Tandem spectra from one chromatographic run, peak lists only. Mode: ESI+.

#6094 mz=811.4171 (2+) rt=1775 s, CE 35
1222.534|8, 1165.572|17, 1164.668|8, 1066.507|9, 995.441|6, 793.953|7, 788.639|19, 737.505|34, 736.782|100, 728.137|7, 723.000|16, 680.977|14, 680.244|43, 666.204|11

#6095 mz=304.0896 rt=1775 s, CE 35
286.113|9, 180.118|39, 179.053|30, 178.100|100, 177.090|58, 154.060|37, 153.076|44, 146.025|11, 145.167|9

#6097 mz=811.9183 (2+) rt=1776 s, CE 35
1223.516|7, 1166.493|15, 1165.537|9, 1164.459|5, 1067.555|7, 794.105|15, 788.996|24, 737.440|100, 736.671|28, 728.556|5, 723.144|12, 680.981|45, 680.238|25, 666.896|10

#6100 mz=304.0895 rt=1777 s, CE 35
286.122|8, 262.045|4, 180.058|36, 179.075|32, 178.103|100, 177.171|73, 154.036|38, 153.004|45, 151.098|6, 146.101|11, 145.067|9

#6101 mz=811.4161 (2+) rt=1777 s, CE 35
1222.563|8, 1165.505|18, 1164.560|11, 1066.475|6, 793.704|11, 788.975|7, 788.270|16, 736.977|100, 736.309|21, 728.023|6, 722.747|11, 680.987|14, 680.223|52, 666.248|11

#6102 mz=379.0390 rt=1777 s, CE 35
310.999|100, 309.995|32

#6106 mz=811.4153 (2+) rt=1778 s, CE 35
1222.474|10, 1165.471|21, 1164.453|9, 1066.442|8, 793.641|12, 788.490|24, 737.474|35, 736.781|100, 728.156|8, 723.470|7, 722.772|17, 680.995|15, 680.235|49, 666.391|13

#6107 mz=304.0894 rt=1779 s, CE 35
286.095|7, 262.115|4, 180.016|39, 179.001|27, 178.052|100, 177.070|66, 154.017|36, 152.990|42, 151.142|5, 146.094|11, 145.057|11

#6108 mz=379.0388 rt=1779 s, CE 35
310.969|100, 310.008|32

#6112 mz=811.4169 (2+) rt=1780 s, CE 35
1222.551|7, 1166.468|5, 1165.470|13, 1164.476|8, 1066.424|9, 793.913|7, 788.894|8, 788.291|11, 737.563|22, 736.801|100, 722.771|12, 680.375|60, 667.037|5, 666.217|13

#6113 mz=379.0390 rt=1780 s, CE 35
310.964|100, 309.987|33

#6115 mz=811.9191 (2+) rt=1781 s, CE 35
1223.554|7, 1166.529|13, 1165.521|11, 1164.552|5, 794.380|7, 789.019|22, 737.453|100, 736.629|27, 723.481|14, 722.695|6, 680.931|39, 680.165|20, 666.860|8, 666.090|6

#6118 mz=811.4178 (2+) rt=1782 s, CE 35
1222.492|8, 1166.513|6, 1165.541|19, 1164.553|8, 1066.436|8, 793.613|14, 788.723|24, 737.491|40, 736.774|100, 728.081|6, 723.027|17, 681.002|18, 680.256|53, 666.248|17

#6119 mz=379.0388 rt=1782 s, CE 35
310.985|100, 309.994|32

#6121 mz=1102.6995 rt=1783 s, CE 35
1084.517|51, 1044.451|25, 971.455|5, 893.405|9, 892.259|7, 666.346|100, 665.234|66, 648.308|19, 647.446|20, 608.328|6, 607.327|9, 487.304|5, 486.370|14, 485.390|11

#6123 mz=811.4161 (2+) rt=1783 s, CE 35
1222.567|10, 1166.573|7, 1165.457|20, 1164.527|7, 1066.529|6, 793.537|9, 788.552|27, 737.430|49, 736.750|100, 728.135|7, 723.084|12, 680.965|22, 680.230|55, 666.266|13

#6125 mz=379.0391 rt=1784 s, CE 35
310.971|100, 310.000|30

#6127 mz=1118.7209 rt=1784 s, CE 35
1081.260|48, 992.250|100, 912.217|35, 794.482|65, 778.191|30, 599.355|24, 571.006|64, 440.416|55

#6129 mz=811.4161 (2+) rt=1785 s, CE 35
1222.523|7, 1221.689|4, 1166.550|7, 1165.497|19, 1164.511|10, 1066.496|8, 1065.312|4, 793.645|9, 788.523|22, 737.493|33, 736.726|100, 722.988|14, 680.368|62, 666.529|13

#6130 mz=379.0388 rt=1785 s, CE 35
310.907|100, 309.898|31

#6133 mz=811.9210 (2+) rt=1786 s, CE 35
1223.532|8, 1166.517|13, 1165.592|11, 794.439|10, 793.792|6, 789.023|25, 737.469|100, 736.765|38, 723.182|14, 681.455|10, 680.706|43, 679.888|10, 667.070|11, 666.167|7

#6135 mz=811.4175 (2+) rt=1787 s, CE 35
1222.469|5, 1166.507|4, 1165.488|16, 1164.469|5, 1066.489|5, 794.047|6, 788.538|18, 737.896|7, 736.930|100, 723.036|12, 680.507|46, 679.818|8, 666.389|16

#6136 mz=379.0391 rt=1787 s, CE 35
310.916|100, 309.971|32

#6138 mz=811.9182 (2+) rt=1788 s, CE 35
1166.562|15, 1165.513|10, 1067.504|6, 1066.539|5, 802.629|6, 794.583|9, 788.932|27, 737.451|100, 736.655|27, 723.496|12, 681.467|9, 680.844|29, 680.172|22, 666.819|14

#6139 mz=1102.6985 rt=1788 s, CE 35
1084.656|51, 1044.243|25, 989.373|8, 893.304|10, 892.337|13, 874.417|6, 666.311|100, 665.236|80, 648.201|27, 647.322|25, 608.321|12, 607.192|6, 486.254|15, 485.279|22

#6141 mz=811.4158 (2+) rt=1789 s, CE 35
1222.515|7, 1166.493|6, 1165.473|17, 1164.464|9, 1066.442|6, 793.568|11, 789.052|9, 788.337|19, 737.435|30, 736.747|100, 722.763|11, 681.058|14, 680.188|46, 666.213|14

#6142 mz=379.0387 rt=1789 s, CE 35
310.983|100, 309.948|31

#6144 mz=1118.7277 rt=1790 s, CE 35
1086.544|89, 990.127|43, 956.796|71, 746.279|100, 621.247|25

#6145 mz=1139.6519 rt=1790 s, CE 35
1121.530|38, 1081.551|100

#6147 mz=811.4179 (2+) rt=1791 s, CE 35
1222.586|7, 1166.573|6, 1165.530|20, 1164.519|9, 1066.531|6, 1065.624|4, 793.605|8, 788.476|27, 737.552|26, 736.837|100, 728.102|7, 723.026|15, 680.403|61, 666.417|19

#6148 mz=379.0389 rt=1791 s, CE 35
310.994|100, 310.004|29

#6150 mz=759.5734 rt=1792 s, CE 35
750.601|60, 741.221|100, 662.578|25, 650.530|57, 594.678|30, 575.962|18, 520.491|23, 502.269|46, 497.473|60, 496.283|42, 479.418|34, 429.987|18, 362.211|22, 327.122|36

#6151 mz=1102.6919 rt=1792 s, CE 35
1084.517|66, 1044.453|33, 989.270|11, 971.388|8, 893.070|18, 746.474|8, 666.326|100, 665.257|68, 648.254|31, 647.250|22, 607.220|9, 486.191|19, 485.278|21, 339.294|7

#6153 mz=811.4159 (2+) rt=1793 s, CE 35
1222.609|8, 1165.519|15, 1164.504|8, 1066.473|7, 793.694|7, 788.492|21, 737.930|6, 736.956|100, 736.342|14, 728.073|5, 722.822|14, 680.993|14, 680.229|43, 666.215|11

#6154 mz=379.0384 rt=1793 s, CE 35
310.982|100, 310.037|41

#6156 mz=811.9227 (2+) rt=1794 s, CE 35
1166.518|23, 1165.558|14, 1164.630|10, 1067.493|9, 794.193|14, 788.872|33, 737.968|39, 737.360|100, 736.737|59, 723.252|20, 681.008|60, 680.285|39, 667.050|16, 666.151|9

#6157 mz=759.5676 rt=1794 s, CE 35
669.317|66, 641.190|24, 638.680|22, 608.223|36, 601.335|27, 503.315|42, 502.232|22, 496.460|23, 457.800|25, 429.847|44, 415.121|53, 367.931|28, 323.327|21, 282.099|100

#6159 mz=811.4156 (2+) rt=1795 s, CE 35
1222.511|7, 1166.542|7, 1165.524|17, 1164.588|9, 1066.401|7, 793.645|11, 788.557|23, 737.087|100, 736.465|22, 723.080|13, 680.411|61, 666.437|13

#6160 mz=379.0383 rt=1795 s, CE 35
310.958|100, 309.951|35

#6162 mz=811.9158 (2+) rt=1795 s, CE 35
1223.512|8, 1166.539|22, 1165.482|16, 794.609|10, 793.790|9, 789.104|31, 737.568|100, 736.948|67, 723.613|16, 722.802|9, 680.948|56, 680.165|28, 666.993|13, 666.255|11

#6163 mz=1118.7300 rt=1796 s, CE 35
1058.379|7, 1028.243|27, 998.040|21, 956.401|100, 941.204|64, 923.693|23, 920.328|28, 906.185|14, 879.316|50, 870.404|39, 824.307|17, 794.297|41, 609.198|34, 339.406|12

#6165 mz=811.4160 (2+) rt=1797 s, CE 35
1222.533|10, 1165.536|24, 1164.491|9, 1066.375|9, 794.116|7, 793.335|6, 789.107|7, 788.439|22, 737.490|38, 736.783|100, 728.517|6, 722.895|20, 680.402|71, 666.404|10

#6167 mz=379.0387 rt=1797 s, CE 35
310.925|100, 309.931|28

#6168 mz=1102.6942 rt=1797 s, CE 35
1084.666|40, 1044.469|24, 971.465|12, 892.352|13, 666.353|100, 665.262|59, 648.351|30, 647.308|16, 608.336|11, 504.364|6, 486.213|19, 485.275|17, 372.240|6, 339.167|8

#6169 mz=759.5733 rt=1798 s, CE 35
741.328|48, 723.197|32, 715.092|30, 679.412|76, 520.143|28, 503.120|38, 502.462|49, 497.251|49, 496.287|50, 493.578|77, 479.460|45, 478.423|100, 441.209|36, 281.057|44

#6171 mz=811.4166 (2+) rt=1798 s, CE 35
1222.544|7, 1166.498|6, 1165.499|16, 1164.491|7, 1066.533|6, 794.007|7, 788.532|21, 737.903|5, 736.923|100, 722.924|14, 680.396|52, 666.468|10

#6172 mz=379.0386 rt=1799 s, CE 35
310.973|100, 310.044|39

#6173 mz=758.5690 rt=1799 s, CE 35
740.815|34, 738.294|39, 668.699|17, 616.339|14, 609.450|13, 573.642|16, 546.358|21, 520.254|16, 502.283|100, 496.456|33, 478.333|53, 429.230|23, 281.064|23, 248.987|21

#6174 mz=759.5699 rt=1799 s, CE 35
740.515|25, 722.884|83, 678.955|22, 663.262|51, 662.609|100, 640.497|36, 607.204|31, 584.876|33, 503.582|59, 497.451|22, 496.324|37, 485.656|52, 478.463|75, 386.438|20

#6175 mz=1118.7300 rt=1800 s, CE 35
1101.017|9, 1081.872|65, 1064.312|15, 1032.188|60, 956.198|100, 887.443|17, 816.546|10, 794.564|59, 793.318|27, 775.396|28, 556.144|53

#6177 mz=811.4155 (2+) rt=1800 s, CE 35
1222.576|8, 1166.523|5, 1165.549|18, 1164.548|10, 1066.494|10, 995.484|5, 794.142|7, 793.481|6, 788.541|23, 737.478|37, 736.804|100, 723.014|16, 680.391|65, 666.513|13

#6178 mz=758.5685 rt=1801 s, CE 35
742.838|22, 671.235|64, 660.679|17, 575.612|7, 573.706|13, 561.297|38, 502.280|100, 496.606|11, 495.901|52, 476.021|14, 409.106|16, 341.344|28, 330.373|7, 303.122|20

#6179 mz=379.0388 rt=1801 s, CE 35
310.978|100, 310.007|30

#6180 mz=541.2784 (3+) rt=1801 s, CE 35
736.476|100, 680.046|4, 525.550|7, 509.651|9, 491.307|10

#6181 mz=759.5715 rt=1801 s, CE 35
741.384|50, 737.556|64, 662.482|34, 658.043|30, 576.599|29, 561.060|48, 503.557|74, 502.516|100, 497.376|28, 496.667|48, 479.547|27, 478.369|71, 416.194|33, 328.104|41

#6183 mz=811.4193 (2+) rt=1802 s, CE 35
1222.515|9, 1166.509|7, 1165.479|17, 1164.406|8, 1066.474|8, 793.369|9, 789.084|10, 788.362|16, 737.494|35, 736.784|100, 722.714|9, 680.503|55, 679.814|10, 666.209|15

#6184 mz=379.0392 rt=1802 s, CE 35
310.966|100, 309.987|32

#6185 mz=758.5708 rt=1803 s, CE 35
740.523|5, 721.673|5, 677.217|22, 656.224|6, 575.553|4, 502.459|100, 405.496|11

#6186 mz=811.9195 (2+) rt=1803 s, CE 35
1223.464|7, 1166.485|17, 1165.508|17, 1164.492|7, 1067.472|8, 794.435|12, 788.932|29, 737.540|100, 736.813|48, 723.517|12, 680.949|51, 680.181|24, 666.969|14, 666.106|9

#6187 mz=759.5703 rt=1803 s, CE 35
741.684|35, 716.025|34, 679.173|42, 675.632|31, 662.706|29, 627.826|23, 591.349|57, 579.431|57, 563.209|86, 522.629|30, 502.401|100, 496.478|64, 341.162|33, 251.112|54

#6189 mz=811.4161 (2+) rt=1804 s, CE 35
1222.573|9, 1166.490|7, 1165.527|18, 1164.537|8, 1066.496|6, 794.107|8, 793.376|7, 788.554|29, 737.529|43, 736.788|100, 728.438|5, 722.971|18, 680.390|58, 666.214|15

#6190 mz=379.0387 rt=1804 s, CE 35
311.002|100, 309.999|29

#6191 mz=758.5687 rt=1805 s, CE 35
740.107|21, 734.567|19, 731.578|29, 712.077|22, 690.347|22, 684.899|43, 622.601|44, 616.626|7, 576.764|27, 572.513|6, 520.031|14, 502.307|51, 496.484|100, 478.405|66

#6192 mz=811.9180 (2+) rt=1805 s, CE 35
1223.447|6, 1166.505|14, 1165.580|9, 794.460|8, 793.792|7, 789.003|20, 737.458|100, 736.653|27, 723.581|9, 722.793|5, 680.917|44, 680.153|22, 667.065|9, 666.173|5

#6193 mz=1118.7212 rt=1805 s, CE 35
1100.237|68, 973.473|72, 956.594|100, 907.423|25, 557.043|97

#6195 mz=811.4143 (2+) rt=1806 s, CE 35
1222.586|10, 1166.486|8, 1165.473|19, 1066.487|8, 793.671|9, 789.081|5, 788.400|16, 737.536|40, 736.722|100, 723.568|8, 722.857|16, 680.527|61, 679.768|11, 666.492|13

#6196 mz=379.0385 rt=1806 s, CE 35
310.979|100, 310.005|32

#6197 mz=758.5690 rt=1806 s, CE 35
741.718|15, 740.578|14, 731.226|7, 722.378|17, 702.279|13, 596.597|23, 503.051|10, 502.440|31, 496.463|39, 478.353|100, 469.051|11, 414.819|38, 408.056|17, 249.011|10

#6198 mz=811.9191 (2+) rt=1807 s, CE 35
1223.401|8, 1166.532|15, 1165.493|10, 794.010|13, 789.632|7, 788.901|23, 737.486|100, 736.769|44, 728.191|9, 723.431|14, 722.704|7, 680.911|51, 680.161|25, 667.031|11

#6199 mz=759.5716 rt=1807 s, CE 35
741.250|21, 731.427|39, 687.637|29, 630.391|27, 622.909|30, 570.215|26, 503.737|100, 502.520|28, 497.731|26, 496.241|30, 486.856|35, 479.404|48, 440.973|22, 416.393|27

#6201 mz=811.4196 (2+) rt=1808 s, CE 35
1222.533|7, 1166.518|7, 1165.542|19, 1164.542|9, 1066.479|12, 793.645|15, 789.014|11, 788.342|20, 737.510|40, 736.759|100, 728.168|6, 722.810|10, 680.387|60, 666.225|14

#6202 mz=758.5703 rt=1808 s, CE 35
740.475|37, 722.399|17, 617.549|68, 575.487|21, 549.951|26, 520.390|72, 502.362|94, 496.356|100, 442.811|41, 428.387|40, 418.283|17, 296.179|16, 281.142|45, 265.177|20

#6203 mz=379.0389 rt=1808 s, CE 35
310.982|100, 309.975|33

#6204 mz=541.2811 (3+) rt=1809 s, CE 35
736.479|100, 679.867|4, 509.689|8, 491.299|12

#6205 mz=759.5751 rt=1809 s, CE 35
730.768|76, 704.397|49, 699.390|52, 662.646|54, 661.449|49, 631.063|31, 630.277|53, 606.769|55, 597.085|100, 502.426|74, 497.175|28, 425.335|31, 390.369|35, 282.060|90

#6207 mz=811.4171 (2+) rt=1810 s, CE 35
1222.471|8, 1166.534|7, 1165.494|19, 1164.451|8, 1066.436|7, 793.999|7, 793.270|7, 788.512|24, 737.468|36, 736.768|100, 722.882|15, 680.993|19, 680.281|51, 666.445|15

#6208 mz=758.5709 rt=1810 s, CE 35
740.036|26, 727.295|12, 596.133|33, 583.294|16, 573.627|50, 530.127|83, 502.183|57, 496.408|100, 478.354|66, 444.055|31, 428.897|52, 358.163|13, 352.909|24, 309.355|30

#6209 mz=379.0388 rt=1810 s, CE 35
310.951|100, 310.055|40

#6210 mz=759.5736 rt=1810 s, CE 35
742.267|47, 737.876|21, 720.360|41, 698.102|30, 657.171|20, 623.010|29, 520.620|16, 503.191|100, 502.527|16, 497.355|27, 495.849|39, 479.659|17, 478.359|39, 369.135|15

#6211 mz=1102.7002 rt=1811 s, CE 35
1084.607|54, 1044.397|27, 971.505|12, 893.543|9, 892.328|21, 746.552|6, 666.339|100, 665.282|69, 648.281|35, 647.240|19, 608.266|10, 607.237|7, 486.317|22, 485.368|17

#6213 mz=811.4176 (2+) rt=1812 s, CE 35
1222.495|8, 1165.541|19, 1164.651|10, 1066.448|7, 793.972|8, 789.089|9, 788.297|18, 737.446|31, 736.780|100, 723.469|7, 722.812|13, 680.983|19, 680.256|55, 666.115|12

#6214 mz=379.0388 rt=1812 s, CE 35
310.969|100, 310.053|40

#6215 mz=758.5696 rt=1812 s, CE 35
726.472|11, 725.819|16, 722.389|8, 584.620|9, 578.385|21, 576.432|13, 573.579|12, 520.298|8, 504.934|19, 502.448|71, 501.817|17, 496.397|100, 478.758|9, 281.039|46

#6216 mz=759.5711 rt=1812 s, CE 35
741.682|14, 740.938|100, 645.224|32, 608.347|21, 605.588|14, 576.647|18, 563.216|25, 521.230|34, 502.729|23, 497.490|17, 496.573|24, 478.421|20, 312.217|35, 281.998|33

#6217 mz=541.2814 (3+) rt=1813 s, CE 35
736.502|100, 680.028|6, 525.648|4, 509.708|10, 497.855|4, 491.394|11

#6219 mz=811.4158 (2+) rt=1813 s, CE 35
1222.579|6, 1166.472|4, 1165.489|13, 1164.490|6, 1066.479|6, 793.552|7, 788.468|19, 736.941|100, 728.064|7, 722.778|10, 681.026|13, 680.252|42, 666.232|13

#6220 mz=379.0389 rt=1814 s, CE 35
310.955|100, 309.986|29

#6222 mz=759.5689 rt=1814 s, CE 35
741.694|44, 724.175|19, 699.252|32, 697.191|20, 678.287|24, 669.319|50, 587.292|33, 548.266|17, 521.393|24, 520.451|18, 503.465|100, 502.377|100, 478.512|28, 377.351|17

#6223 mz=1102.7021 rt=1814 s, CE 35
1084.393|44, 1074.413|11, 1044.459|26, 989.509|8, 892.952|7, 892.228|12, 666.239|100, 665.265|71, 648.317|23, 647.384|23, 608.362|7, 486.326|17, 485.403|13, 339.150|6

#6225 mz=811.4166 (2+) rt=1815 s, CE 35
1222.644|8, 1221.805|6, 1166.482|7, 1165.571|18, 1164.520|8, 1066.459|9, 793.836|10, 788.563|17, 737.029|100, 736.353|14, 722.846|12, 680.931|23, 680.199|48, 666.269|13

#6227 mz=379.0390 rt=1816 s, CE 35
310.897|100, 309.918|31

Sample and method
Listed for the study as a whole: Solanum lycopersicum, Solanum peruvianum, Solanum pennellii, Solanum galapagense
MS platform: LTQ-FT (Thermo Fisher Scientific)
Sample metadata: tissue: fruit; cultivar: LA1408; organism: Solanum galapagense
Project: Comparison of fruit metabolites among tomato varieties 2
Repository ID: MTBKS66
